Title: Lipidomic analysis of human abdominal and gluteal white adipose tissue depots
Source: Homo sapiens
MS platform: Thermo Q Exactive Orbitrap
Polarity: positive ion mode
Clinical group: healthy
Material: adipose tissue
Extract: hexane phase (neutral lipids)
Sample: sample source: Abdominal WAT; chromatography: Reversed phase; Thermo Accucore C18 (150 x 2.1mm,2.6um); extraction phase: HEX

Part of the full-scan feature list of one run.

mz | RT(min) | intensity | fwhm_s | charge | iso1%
375.3225 | 11.21 | 8.7e4 | 115 | - | -
581.5632 | 11.21 | 8.3e4 | 11 | - | -
266.1734 | 11.21 | 7.3e4 | 64 | - | -
682.3648 | 11.21 | 6.4e4 | 35 | - | -
340.3945 | 11.25 | 8.2e4 | 150 | - | -
603.5395 | 11.25 | 8.1e4 | 27 | - | -
363.3113 | 11.25 | 5.5e4 | 29 | - | -
838.7493 | 11.25 | 5.4e4 | 13 | - | -
629.4774 | 11.30 | 1.1e6 | 13 | 1 | 40
608.5267 | 11.30 | 6.3e5 | 13 | 1 | 41
613.4821 | 11.30 | 4.1e5 | 13 | - | -
614.4841 | 11.30 | 3.5e5 | 70 | - | -
652.5536 | 11.30 | 3.5e5 | 13 | 1 | 46
645.4496 | 11.30 | 3.0e5 | 11 | 1 | 49
575.4666 | 11.30 | 8.3e4 | 19 | - | -
372.0669 | 11.30 | 5.9e4 | 56 | - | -
651.3370 | 11.30 | 5.7e4 | 29 | - | -
936.7524 | 11.34 | 7.0e4 | 21 | - | -
325.2380 | 11.34 | 6.0e4 | 38 | - | -
550.6301 | 11.39 | 1.0e5 | 51 | - | -
356.2894 | 11.39 | 7.8e4 | 73 | - | -
535.4017 | 11.39 | 7.5e4 | 64 | - | -
504.3623 | 11.39 | 6.8e4 | 35 | - | -
561.1109 | 11.39 | 6.8e4 | 59 | - | -
457.2736 | 11.39 | 6.5e4 | 13 | - | -
429.3739 | 11.43 | 1.4e5 | 54 | - | -
432.3330 | 11.43 | 8.1e4 | 142 | - | -
711.5983 | 11.43 | 6.1e4 | 38 | - | -
686.5573 | 11.48 | 1.8e5 | 21 | - | -
337.2744 | 11.48 | 5.8e4 | 16 | - | -
658.5421 | 11.52 | 1.1e6 | 11 | 1 | 46
663.4975 | 11.52 | 7.1e5 | 11 | 1 | 44
414.1839 | 11.52 | 9.5e4 | 115 | - | -
429.2615 | 11.52 | 6.3e4 | 27 | - | -
586.5057 | 11.56 | 2.1e5 | 19 | - | -
591.4613 | 11.56 | 1.2e5 | 13 | - | -
385.1549 | 11.56 | 8.4e4 | 64 | - | -
704.0114 | 11.56 | 7.7e4 | 43 | - | -
391.1083 | 11.56 | 7.2e4 | 54 | - | -
862.7880 | 11.56 | 6.9e4 | 51 | - | -
736.6103 | 11.61 | 9.5e4 | 150 | - | -
455.3146 | 11.61 | 7.4e4 | 67 | - | -
483.3800 | 11.61 | 6.2e4 | 21 | - | -
458.3492 | 11.61 | 5.3e4 | 13 | - | -
848.2742 | 11.65 | 7.5e5 | 11 | 1 | 80
417.3466 | 11.65 | 9.5e4 | 152 | - | -
628.4998 | 11.65 | 7.4e4 | 32 | - | -
261.2221 | 11.65 | 6.3e4 | 32 | - | -
336.1293 | 11.70 | 1.4e5 | 176 | - | -
582.5949 | 11.75 | 1.5e6 | 14 | 1 | 40
650.5371 | 11.75 | 4.1e5 | 16 | 1 | 37
575.4920 | 11.75 | 3.7e5 | 14 | - | -
655.4929 | 11.75 | 2.3e5 | 14 | - | -
676.5530 | 11.75 | 1.9e5 | 19 | - | -
568.5794 | 11.75 | 1.4e5 | 11 | - | -
709.8267 | 11.75 | 6.4e4 | 46 | - | -
612.5235 | 11.79 | 1.0e5 | 30 | - | -
411.1731 | 11.79 | 7.2e4 | 59 | - | -
282.2801 | 11.79 | 6.8e4 | 11 | - | -
363.2942 | 11.79 | 6.4e4 | 24 | - | -
333.3005 | 11.83 | 7.8e4 | 144 | - | -
452.2350 | 11.83 | 7.5e4 | 54 | - | -
544.4250 | 11.83 | 7.0e4 | 22 | - | -
454.8667 | 11.88 | 7.8e4 | 59 | - | -
705.5064 | 11.92 | 2.4e5 | 27 | - | -
670.5630 | 11.92 | 2.2e5 | 83 | 1 | 45
675.5176 | 11.92 | 1.6e5 | 27 | - | -
714.5907 | 11.92 | 1.0e5 | 16 | - | -
408.2314 | 11.92 | 9.0e4 | 123 | - | -
359.2056 | 11.92 | 7.7e4 | 112 | - | -
660.5580 | 11.97 | 6.1e5 | 19 | 1 | 52
634.5419 | 11.97 | 5.5e5 | 11 | - | -
631.4712 | 11.97 | 4.3e5 | 13 | - | -
702.5680 | 11.97 | 4.1e5 | 11 | 1 | 45
665.5133 | 11.97 | 3.8e5 | 19 | 1 | 45
639.4976 | 11.97 | 3.6e5 | 13 | - | -
1146.3291 | 11.97 | 2.8e5 | 11 | 1 | 97
707.5237 | 11.97 | 2.7e5 | 11 | - | -
722.5938 | 11.97 | 1.0e5 | 19 | - | -
340.2937 | 11.97 | 8.9e4 | 19 | - | -
514.3773 | 11.97 | 8.4e4 | 86 | - | -
710.4745 | 12.01 | 5.9e5 | 13 | 1 | 53
612.5576 | 12.01 | 5.4e5 | 408 | - | -
285.2429 | 12.01 | 1.9e5 | 29 | - | -
676.5272 | 12.01 | 1.5e5 | 11 | - | -
938.7673 | 12.01 | 1.4e5 | 19 | 1 | 62
527.9063 | 12.01 | 8.4e4 | 72 | - | -
400.1824 | 12.01 | 7.7e4 | 91 | - | -
362.2909 | 12.01 | 7.7e4 | 118 | - | -
546.4018 | 12.01 | 7.1e4 | 24 | - | -
513.4199 | 12.01 | 6.6e4 | 19 | - | -
651.3362 | 12.01 | 5.9e4 | 13 | - | -
605.4554 | 12.06 | 6.5e5 | 13 | 1 | 37
744.1712 | 12.06 | 3.2e5 | 16 | 1 | 75
549.4888 | 12.06 | 2.9e5 | 16 | 1 | 37
633.4894 | 12.06 | 2.5e5 | 13 | - | -
311.2581 | 12.06 | 2.5e5 | 21 | - | -
657.4691 | 12.06 | 2.2e5 | 11 | - | -
696.5774 | 12.06 | 2.2e5 | 21 | 1 | 40
696.6512 | 12.06 | 9.5e4 | 11 | - | -
439.8729 | 12.06 | 6.4e4 | 46 | - | -
558.5108 | 12.10 | 5.2e5 | 13 | - | -
702.5373 | 12.10 | 1.4e5 | 168 | - | -
523.4734 | 12.10 | 1.3e5 | 13 | - | -
644.4952 | 12.10 | 8.2e4 | 136 | - | -
754.6198 | 12.10 | 7.0e4 | 67 | - | -
825.7751 | 12.10 | 6.8e4 | 59 | - | -
429.2614 | 12.15 | 8.8e4 | 37 | - | -
537.3578 | 12.15 | 8.7e4 | 29 | - | -
728.6064 | 12.15 | 8.1e4 | 24 | - | -
342.8694 | 12.15 | 7.1e4 | 139 | - | -
281.2118 | 12.15 | 7.0e4 | 131 | - | -
252.9976 | 12.15 | 6.8e4 | 32 | - | -
657.4872 | 12.19 | 8.4e5 | 13 | - | -
664.5888 | 12.19 | 4.1e5 | 11 | - | -
358.2015 | 12.19 | 2.6e5 | 383 | - | -
685.5208 | 12.19 | 2.6e5 | 11 | - | -
416.3744 | 12.19 | 1.6e5 | 324 | - | -
700.5751 | 12.19 | 1.3e5 | 54 | - | -
257.1001 | 12.19 | 7.6e4 | 107 | - | -
437.3466 | 12.24 | 3.3e5 | 324 | - | -
684.5790 | 12.24 | 1.8e5 | 64 | 1 | 44
689.5329 | 12.24 | 1.5e5 | 43 | - | -
710.5933 | 12.24 | 1.3e5 | 155 | - | -
746.5656 | 12.24 | 7.2e4 | 27 | - | -
682.3645 | 12.24 | 6.8e4 | 53 | - | -
631.4708 | 12.28 | 1.3e6 | 13 | 1 | 38
406.2809 | 12.28 | 6.4e5 | 278 | 1 | 24
575.5045 | 12.28 | 4.9e5 | 13 | 1 | 46
337.2741 | 12.28 | 4.7e5 | 16 | - | -
564.4999 | 12.28 | 3.1e5 | 11 | - | -
569.4554 | 12.28 | 1.7e5 | 11 | - | -
593.5149 | 12.28 | 1.5e5 | 11 | - | -
314.2777 | 12.28 | 1.4e5 | 27 | - | -
522.3860 | 12.28 | 8.8e4 | 96 | - | -
455.3143 | 12.28 | 8.3e4 | 72 | - | -
411.1729 | 12.28 | 6.5e4 | 21 | - | -
393.2992 | 12.32 | 5.1e5 | 179 | - | -
659.5056 | 12.32 | 4.6e5 | 19 | 1 | 45
683.4851 | 12.32 | 3.0e5 | 11 | - | -
574.5420 | 12.32 | 1.8e5 | 13 | - | -
469.3302 | 12.32 | 1.6e5 | 176 | - | -
255.1960 | 12.32 | 7.2e4 | 112 | - | -
676.5521 | 12.37 | 2.3e5 | 11 | - | -
524.5416 | 12.37 | 2.0e5 | 11 | - | -
704.0107 | 12.37 | 6.8e4 | 35 | - | -
550.5573 | 12.41 | 4.9e5 | 13 | - | -
934.8095 | 12.41 | 2.7e5 | 13 | 1 | 64
939.7641 | 12.41 | 2.5e5 | 11 | - | -
671.4874 | 12.41 | 2.1e5 | 11 | - | -
920.7565 | 12.41 | 1.4e5 | 56 | 1 | 53
337.2357 | 12.41 | 7.5e4 | 27 | - | -
424.2034 | 12.41 | 6.8e4 | 61 | - | -
577.4823 | 12.46 | 1.3e5 | 13 | - | -
681.9977 | 12.46 | 7.6e4 | 24 | - | -
527.9061 | 12.46 | 7.3e4 | 24 | - | -
545.5096 | 12.50 | 2.8e5 | 11 | - | -
908.7927 | 12.50 | 1.6e5 | 13 | - | -
662.5740 | 12.50 | 1.6e5 | 13 | - | -
536.1670 | 12.50 | 1.1e5 | 168 | - | -
667.5311 | 12.50 | 8.7e4 | 13 | - | -
267.2324 | 12.50 | 6.3e4 | 45 | - | -
654.5668 | 12.55 | 1.2e6 | 27 | 1 | 41
647.4662 | 12.55 | 1.1e6 | 19 | 1 | 41
637.9718 | 12.55 | 1.2e5 | 174 | - | -
703.5457 | 12.55 | 1.1e5 | 43 | - | -
699.5976 | 12.55 | 9.5e4 | 13 | - | -
452.2349 | 12.55 | 6.6e4 | 11 | - | -
284.8704 | 12.55 | 5.9e4 | 27 | - | -
552.1981 | 12.59 | 8.8e4 | 163 | - | -
479.2630 | 12.59 | 8.0e4 | 24 | - | -
328.3580 | 12.59 | 7.6e4 | 69 | - | -
916.7989 | 12.59 | 6.6e4 | 32 | - | -
605.4769 | 12.63 | 1.4e6 | 13 | 1 | 39
621.4511 | 12.63 | 3.7e5 | 13 | - | -
940.7789 | 12.63 | 2.0e5 | 37 | 1 | 63
376.2705 | 12.63 | 6.8e4 | 43 | - | -
529.4629 | 12.68 | 5.0e5 | 11 | - | -
597.4870 | 12.68 | 4.5e5 | 11 | - | -
624.5578 | 12.68 | 2.7e5 | 16 | - | -
629.5142 | 12.68 | 2.0e5 | 13 | - | -
558.4034 | 12.68 | 7.7e4 | 29 | - | -
683.5233 | 12.72 | 1.4e6 | 21 | 1 | 45
922.2925 | 12.72 | 5.7e5 | 11 | 1 | 80
699.4977 | 12.72 | 4.1e5 | 19 | 1 | 38
743.5809 | 12.72 | 2.6e5 | 21 | 1 | 52
568.4285 | 12.72 | 2.3e5 | 13 | - | -
769.5968 | 12.72 | 2.0e5 | 40 | 1 | 51
707.6014 | 12.72 | 1.4e5 | 40 | - | -
725.6133 | 12.72 | 8.8e4 | 104 | - | -
495.8350 | 12.72 | 8.1e4 | 139 | - | -
307.8573 | 12.72 | 7.5e4 | 61 | - | -
518.3705 | 12.72 | 6.1e4 | 19 | - | -
673.4816 | 12.77 | 1.3e6 | 11 | 1 | 44
680.5832 | 12.77 | 1.1e6 | 13 | 1 | 43
603.4973 | 12.77 | 4.2e5 | 13 | 1 | 42
738.6255 | 12.77 | 3.4e5 | 48 | 1 | 50
598.5418 | 12.77 | 3.4e5 | 13 | - | -
717.5653 | 12.77 | 1.8e5 | 21 | 1 | 42
324.2174 | 12.77 | 1.4e5 | 313 | - | -
